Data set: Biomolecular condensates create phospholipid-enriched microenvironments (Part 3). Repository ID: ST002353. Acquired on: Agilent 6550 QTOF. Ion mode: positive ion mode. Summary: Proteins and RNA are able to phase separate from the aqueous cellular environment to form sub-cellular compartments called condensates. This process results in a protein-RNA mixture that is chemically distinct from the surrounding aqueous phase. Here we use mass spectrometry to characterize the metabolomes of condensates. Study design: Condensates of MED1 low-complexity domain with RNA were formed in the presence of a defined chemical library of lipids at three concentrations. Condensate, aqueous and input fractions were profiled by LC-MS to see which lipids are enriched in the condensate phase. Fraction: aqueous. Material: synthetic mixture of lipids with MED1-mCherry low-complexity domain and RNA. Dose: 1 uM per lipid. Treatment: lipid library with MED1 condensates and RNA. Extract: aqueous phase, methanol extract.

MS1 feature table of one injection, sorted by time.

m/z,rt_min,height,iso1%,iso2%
392.313,1.63,8.5e3,-,-
372.314,1.63,8.4e3,-,-
297.206,1.63,8.3e3,-,-
99.045,1.63,8.2e3,-,-
123.081,1.65,3.2e4,-,-
608.474,1.65,3.1e4,-,-
267.159,1.65,2.9e4,-,-
307.202,1.65,2.5e4,-,-
773.587,1.65,1.9e4,-,-
309.208,1.65,1.9e4,-,-
384.312,1.65,1.7e4,-,-
237.186,1.65,1.7e4,-,-
403.179,1.65,1.7e4,-,-
213.150,1.65,1.7e4,-,-
171.139,1.65,1.5e4,-,-
153.092,1.65,1.5e4,-,-
302.197,1.65,1.5e4,-,-
236.130,1.65,1.5e4,-,-
313.164,1.65,1.4e4,-,-
299.222,1.65,1.4e4,-,-
173.084,1.65,1.4e4,-,-
529.434,1.65,1.4e4,-,-
292.226,1.65,1.4e4,-,-
285.242,1.65,1.3e4,-,-
307.300,1.65,1.3e4,-,-
236.166,1.65,1.3e4,-,-
287.186,1.65,1.3e4,-,-
273.173,1.65,1.3e4,-,-
355.287,1.65,1.2e4,-,-
264.197,1.65,1.2e4,-,-
243.161,1.65,1.2e4,-,-
141.092,1.65,1.2e4,-,-
222.150,1.65,1.2e4,-,-
227.130,1.65,1.2e4,-,-
197.119,1.65,1.2e4,-,-
269.176,1.65,1.1e4,-,-
473.266,1.65,1.1e4,-,-
265.182,1.65,1.1e4,-,-
254.143,1.65,1.0e4,-,-
165.128,1.65,1.0e4,-,-
428.383,1.65,1.0e4,-,-
277.215,1.65,1.0e4,-,-
193.124,1.65,1.0e4,-,-
253.144,1.65,1.0e4,-,-
309.172,1.65,1.0e4,-,-
210.186,1.65,9.7e3,-,-
185.118,1.65,9.6e3,-,-
238.181,1.65,9.6e3,-,-
217.108,1.65,8.9e3,-,-
721.507,1.65,8.9e3,-,-
367.316,1.65,8.6e3,-,-
139.112,1.65,8.5e3,-,-
358.297,1.65,8.3e3,-,-
271.157,1.65,8.1e3,-,-
258.208,1.66,3.0e4,-,-
183.102,1.66,2.2e4,-,-
629.152,1.66,2.1e4,-,-
284.187,1.66,1.9e4,-,-
280.191,1.66,1.2e4,-,-
353.197,1.66,9.2e3,-,-
281.176,1.66,8.8e3,-,-
199.097,1.66,8.6e3,-,-
278.212,1.68,1.3e4,-,-
274.204,1.68,1.0e4,-,-
346.265,1.68,9.2e3,-,-
172.097,1.70,3.1e4,-,-
678.478,1.73,3.5e4,-,-
187.068,1.75,3.6e4,-,-
337.325,1.75,1.8e4,-,-
334.307,1.75,1.4e4,-,-
227.179,1.76,3.6e4,-,-
366.370,1.76,1.8e4,-,-
122.093,1.76,1.5e4,-,-
367.268,1.78,2.9e4,-,-
281.249,1.78,2.7e4,-,-
296.107,1.78,2.3e4,-,-
177.088,1.78,1.9e4,-,-
247.094,1.78,1.9e4,-,-
262.180,1.78,1.6e4,-,-
644.494,1.79,4.2e4,-,-
722.506,1.79,3.4e4,-,-
267.193,1.79,1.3e4,-,-
177.085,1.81,2.0e4,-,-
150.988,1.83,2.7e4,-,-
512.414,1.83,1.2e4,-,-
179.017,1.84,4.1e4,-,-
788.609,1.84,4.0e4,52,-
189.085,1.84,3.2e4,-,-
150.985,1.84,3.0e4,-,-
573.179,1.84,2.3e4,-,-
590.206,1.84,2.2e4,-,-
310.111,1.86,1.9e4,-,-
314.096,1.86,1.4e4,-,-
199.096,1.86,1.4e4,-,-
360.042,1.86,1.4e4,-,-
89.031,1.88,2.9e4,-,-
292.112,1.88,2.8e4,-,-
329.093,1.88,2.8e4,-,-
159.074,1.88,2.4e4,-,-
172.094,1.88,2.1e4,-,-
